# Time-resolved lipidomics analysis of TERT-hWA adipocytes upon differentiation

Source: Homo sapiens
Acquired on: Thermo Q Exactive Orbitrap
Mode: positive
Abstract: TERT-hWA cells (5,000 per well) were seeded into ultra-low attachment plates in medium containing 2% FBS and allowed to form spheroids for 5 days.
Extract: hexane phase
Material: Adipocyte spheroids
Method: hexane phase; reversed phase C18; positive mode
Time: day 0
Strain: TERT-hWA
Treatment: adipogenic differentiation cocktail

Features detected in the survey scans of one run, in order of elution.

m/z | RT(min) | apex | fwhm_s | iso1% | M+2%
302.2693 | 1.85 | 3.5e4 | 89 | - | -
458.7868 | 1.85 | 3.4e4 | 57 | - | -
352.8244 | 1.85 | 3.4e4 | 143 | - | -
746.5274 | 1.85 | 3.2e4 | 13 | - | -
392.2653 | 1.85 | 3.0e4 | 78 | - | -
430.3170 | 1.85 | 3.0e4 | 27 | - | -
339.2533 | 1.85 | 3.0e4 | 21 | - | -
368.8099 | 1.85 | 2.7e4 | 84 | - | -
296.2071 | 1.85 | 2.6e4 | 30 | - | -
338.8490 | 1.85 | 2.3e4 | 21 | - | -
374.7661 | 1.85 | 2.3e4 | 78 | - | -
466.7403 | 1.85 | 2.3e4 | 67 | - | -
406.2446 | 1.85 | 2.3e4 | 73 | - | -
790.5530 | 1.85 | 2.0e4 | 11 | - | -
285.9642 | 1.85 | 2.0e4 | 51 | - | -
864.6267 | 1.89 | 1.0e5 | 13 | 38 | -
342.1681 | 1.89 | 9.6e4 | 11 | - | -
265.1439 | 1.89 | 9.6e4 | 11 | - | -
352.2485 | 1.89 | 7.8e4 | 11 | - | -
310.2015 | 1.89 | 7.4e4 | 16 | - | -
366.2643 | 1.89 | 6.4e4 | 16 | - | -
362.8661 | 1.89 | 4.7e4 | 145 | - | -
702.5007 | 1.89 | 4.5e4 | 19 | - | -
354.2643 | 1.89 | 3.7e4 | 13 | - | -
309.2834 | 1.89 | 2.8e4 | 84 | - | -
280.8905 | 1.89 | 2.6e4 | 92 | - | -
318.1663 | 1.89 | 2.5e4 | 156 | - | -
490.7579 | 1.89 | 2.5e4 | 46 | - | -
412.7806 | 1.89 | 1.8e4 | 16 | - | -
391.8298 | 1.89 | 1.8e4 | 24 | - | -
820.6002 | 1.93 | 2.0e5 | 16 | 49 | -
444.3094 | 1.93 | 1.9e5 | 11 | - | -
488.3590 | 1.93 | 1.5e5 | 16 | 27 | -
281.1731 | 1.93 | 1.2e5 | 11 | - | -
658.4746 | 1.93 | 7.2e4 | 19 | - | -
336.1956 | 1.93 | 7.0e4 | 8 | - | -
276.2174 | 1.93 | 6.1e4 | 13 | - | -
397.3042 | 1.93 | 5.7e4 | 13 | - | -
284.8379 | 1.93 | 2.7e4 | 113 | - | -
393.2864 | 1.93 | 2.6e4 | 169 | - | -
356.3889 | 1.93 | 2.3e4 | 43 | - | -
257.2114 | 1.93 | 2.1e4 | 13 | - | -
350.2542 | 1.93 | 1.7e4 | 43 | - | -
444.3326 | 1.98 | 1.4e5 | 19 | 26 | -
273.1851 | 1.98 | 1.3e5 | 16 | - | -
614.4482 | 1.98 | 1.1e5 | 19 | 32 | -
318.2431 | 1.98 | 6.8e4 | 16 | - | -
404.8201 | 1.98 | 4.4e4 | 178 | - | -
396.3325 | 1.98 | 2.6e4 | 24 | - | -
404.8392 | 1.98 | 2.4e4 | 78 | - | -
440.3591 | 1.98 | 2.4e4 | 13 | - | -
287.2005 | 1.98 | 1.8e4 | 11 | - | -
326.2539 | 1.98 | 1.7e4 | 22 | - | -
400.3063 | 2.02 | 1.2e5 | 19 | 21 | -
386.2907 | 2.02 | 1.0e5 | 16 | - | -
338.3057 | 2.02 | 4.3e4 | 19 | - | -
428.3377 | 2.02 | 3.6e4 | 19 | - | -
372.3110 | 2.02 | 3.4e4 | 21 | - | -
368.8226 | 2.02 | 1.8e4 | 19 | - | -
570.4223 | 2.07 | 1.4e5 | 19 | 30 | -
277.2164 | 2.07 | 9.4e4 | 16 | - | -
356.2797 | 2.07 | 9.1e4 | 27 | - | -
275.2373 | 2.07 | 5.5e4 | 13 | - | -
766.5318 | 2.07 | 3.9e4 | 11 | - | -
526.3960 | 2.11 | 2.0e5 | 19 | 27 | -
722.5057 | 2.11 | 7.0e4 | 16 | - | -
384.3112 | 2.11 | 4.1e4 | 30 | - | -
338.2690 | 2.11 | 2.2e4 | 11 | - | -
294.1920 | 2.11 | 1.8e4 | 14 | - | -
312.2534 | 2.16 | 1.4e5 | 14 | - | -
322.2954 | 2.16 | 1.0e5 | 43 | - | -
291.1955 | 2.16 | 5.6e4 | 11 | - | -
390.2854 | 2.20 | 1.4e5 | 11 | - | -
678.4795 | 2.20 | 1.4e5 | 16 | 43 | -
434.1703 | 2.20 | 9.7e4 | 35 | 40 | 21
367.2095 | 2.20 | 7.7e4 | 14 | - | -
362.2539 | 2.20 | 7.2e4 | 11 | - | -
389.1121 | 2.20 | 6.6e4 | 32 | - | -
284.2222 | 2.20 | 5.8e4 | 19 | - | -
466.3746 | 2.20 | 5.1e4 | 19 | - | -
253.2161 | 2.20 | 3.9e4 | 41 | - | -
391.1080 | 2.20 | 2.0e4 | 22 | - | -
368.2799 | 2.25 | 1.9e5 | 11 | - | -
261.2427 | 2.25 | 1.3e5 | 22 | 21 | -
340.2484 | 2.25 | 1.2e5 | 11 | - | -
329.2112 | 2.25 | 1.1e5 | 8 | - | -
278.2692 | 2.25 | 7.7e4 | 25 | - | -
348.8256 | 2.25 | 7.2e4 | 474 | - | -
374.2902 | 2.25 | 7.1e4 | 14 | - | -
267.1596 | 2.25 | 5.5e4 | 22 | - | -
283.2256 | 2.25 | 3.7e4 | 57 | - | -
411.0943 | 2.25 | 2.8e4 | 24 | - | -
476.7692 | 2.25 | 2.6e4 | 132 | - | -
328.2849 | 2.25 | 2.5e4 | 67 | - | -
516.3546 | 2.25 | 2.2e4 | 11 | - | -
271.1904 | 2.25 | 1.9e4 | 22 | - | -
422.3481 | 2.29 | 1.4e5 | 19 | 23 | -
378.3217 | 2.29 | 1.3e5 | 19 | 27 | -
376.2850 | 2.29 | 3.3e4 | 19 | - | -
261.2215 | 2.29 | 2.2e4 | 22 | - | -
298.2744 | 2.29 | 2.2e4 | 25 | - | -
422.8089 | 2.29 | 1.9e4 | 11 | - | -
267.9178 | 2.29 | 1.6e4 | 16 | - | -
350.2905 | 2.34 | 7.8e4 | 19 | - | -
279.1955 | 2.34 | 4.5e4 | 22 | - | -
420.2603 | 2.34 | 4.4e4 | 38 | - | -
473.3454 | 2.34 | 3.5e4 | 11 | - | -
498.4008 | 2.34 | 2.9e4 | 19 | - | -
296.8628 | 2.34 | 2.7e4 | 121 | - | -
292.1503 | 2.34 | 2.0e4 | 27 | - | -
286.8340 | 2.34 | 1.8e4 | 30 | - | -
294.1703 | 2.34 | 1.7e4 | 22 | - | -
283.1755 | 2.39 | 3.2e4 | 22 | - | -
300.8223 | 2.39 | 2.9e4 | 84 | - | -
454.3747 | 2.39 | 2.6e4 | 19 | - | -
354.8220 | 2.39 | 1.9e4 | 65 | - | -
273.1388 | 2.39 | 1.9e4 | 81 | - | -
530.4057 | 2.43 | 1.1e5 | 19 | 33 | -
429.3190 | 2.43 | 9.2e4 | 16 | - | -
453.3985 | 2.43 | 7.8e4 | 22 | - | -
628.4634 | 2.43 | 6.2e4 | 11 | - | -
350.8222 | 2.43 | 4.8e4 | 175 | - | -
281.2477 | 2.43 | 4.5e4 | 145 | - | -
507.3302 | 2.43 | 4.1e4 | 14 | - | -
407.3370 | 2.43 | 3.9e4 | 14 | - | -
367.2479 | 2.43 | 2.4e4 | 16 | - | -
378.2854 | 2.48 | 9.0e4 | 16 | - | -
323.2218 | 2.48 | 7.6e4 | 16 | - | -
463.3033 | 2.48 | 5.9e4 | 14 | - | -
369.2640 | 2.48 | 4.4e4 | 11 | - | -
462.1472 | 2.48 | 2.5e4 | 81 | - | -
394.2593 | 2.48 | 2.0e4 | 73 | - | -
556.7852 | 2.48 | 2.0e4 | 51 | - | -
364.8504 | 2.48 | 2.0e4 | 35 | - | -
332.2798 | 2.52 | 1.8e5 | 30 | 25 | -
584.4378 | 2.52 | 9.2e4 | 14 | - | -
385.2928 | 2.52 | 5.1e4 | 11 | - | -
307.1903 | 2.52 | 4.5e4 | 24 | - | -
441.3210 | 2.52 | 3.2e4 | 11 | - | -
293.2477 | 2.52 | 3.2e4 | 49 | - | -
323.1902 | 2.52 | 2.7e4 | 59 | - | -
366.3221 | 2.52 | 2.3e4 | 16 | - | -
481.3573 | 2.52 | 2.3e4 | 129 | - | -
432.8379 | 2.52 | 2.1e4 | 59 | - | -
273.2230 | 2.52 | 2.0e4 | 16 | - | -
490.7574 | 2.52 | 1.7e4 | 29 | - | -
287.2220 | 2.57 | 1.5e5 | 27 | 13 | -
397.2950 | 2.57 | 1.4e5 | 16 | - | -
540.4117 | 2.57 | 1.4e5 | 13 | - | -
309.2041 | 2.57 | 1.1e5 | 21 | - | -
419.2772 | 2.57 | 7.3e4 | 19 | - | -
336.2904 | 2.57 | 4.7e4 | 16 | - | -
291.2319 | 2.57 | 4.6e4 | 13 | - | -
368.3164 | 2.57 | 3.8e4 | 11 | - | -
348.2748 | 2.57 | 3.0e4 | 32 | - | -
271.2269 | 2.57 | 1.8e4 | 38 | - | -
308.2222 | 2.61 | 1.6e5 | 11 | - | -
265.1802 | 2.61 | 7.1e4 | 11 | - | -
341.2666 | 2.61 | 7.0e4 | 16 | - | -
732.5478 | 2.61 | 6.6e4 | 16 | - | -
311.2214 | 2.61 | 6.3e4 | 11 | - | -
353.2678 | 2.61 | 5.4e4 | 19 | - | -
306.2642 | 2.61 | 4.5e4 | 24 | - | -
294.8785 | 2.61 | 2.9e4 | 143 | - | -
496.3850 | 2.66 | 1.7e5 | 13 | - | -
288.9222 | 2.66 | 1.1e5 | 309 | - | -
375.2508 | 2.66 | 8.9e4 | 19 | - | -
746.5634 | 2.66 | 2.6e4 | 97 | - | -
436.7976 | 2.66 | 2.5e4 | 97 | - | -
335.2792 | 2.66 | 2.1e4 | 29 | - | -
268.1546 | 2.66 | 2.0e4 | 38 | - | -
288.2536 | 2.66 | 1.7e4 | 32 | - | -
360.2298 | 2.70 | 2.1e5 | 11 | - | -
354.3006 | 2.70 | 2.1e5 | 19 | 22 | -
331.2244 | 2.70 | 1.9e5 | 19 | 19 | -
326.2692 | 2.70 | 1.9e5 | 16 | 22 | -
688.5212 | 2.70 | 1.1e5 | 16 | 40 | -
415.1866 | 2.70 | 5.8e4 | 539 | - | -
346.8804 | 2.70 | 4.3e4 | 145 | - | -
432.7988 | 2.70 | 3.1e4 | 164 | - | -
446.8266 | 2.70 | 2.6e4 | 118 | - | -
266.1966 | 2.70 | 2.1e4 | 27 | - | -
390.7990 | 2.70 | 1.8e4 | 24 | - | -
312.3628 | 2.74 | 2.0e5 | 118 | - | -
644.4952 | 2.74 | 1.3e5 | 16 | - | -
516.3904 | 2.74 | 4.7e4 | 19 | - | -
352.2483 | 2.74 | 4.6e4 | 19 | - | -
702.5371 | 2.74 | 4.4e4 | 105 | - | -
285.2427 | 2.74 | 4.0e4 | 48 | - | -
311.2947 | 2.74 | 3.9e4 | 16 | - | -
482.8560 | 2.74 | 3.0e4 | 129 | - | -
550.8437 | 2.74 | 1.8e4 | 16 | - | -
356.3527 | 2.79 | 5.7e4 | 171 | - | -
342.3006 | 2.79 | 5.4e4 | 587 | - | -
542.7595 | 2.79 | 2.3e4 | 70 | - | -
260.1497 | 2.79 | 2.0e4 | 16 | - | -
313.2355 | 2.79 | 1.9e4 | 11 | - | -
269.1749 | 2.79 | 1.6e4 | 27 | - | -
658.5108 | 2.83 | 7.9e4 | 479 | - | -
472.3641 | 2.83 | 6.0e4 | 16 | - | -
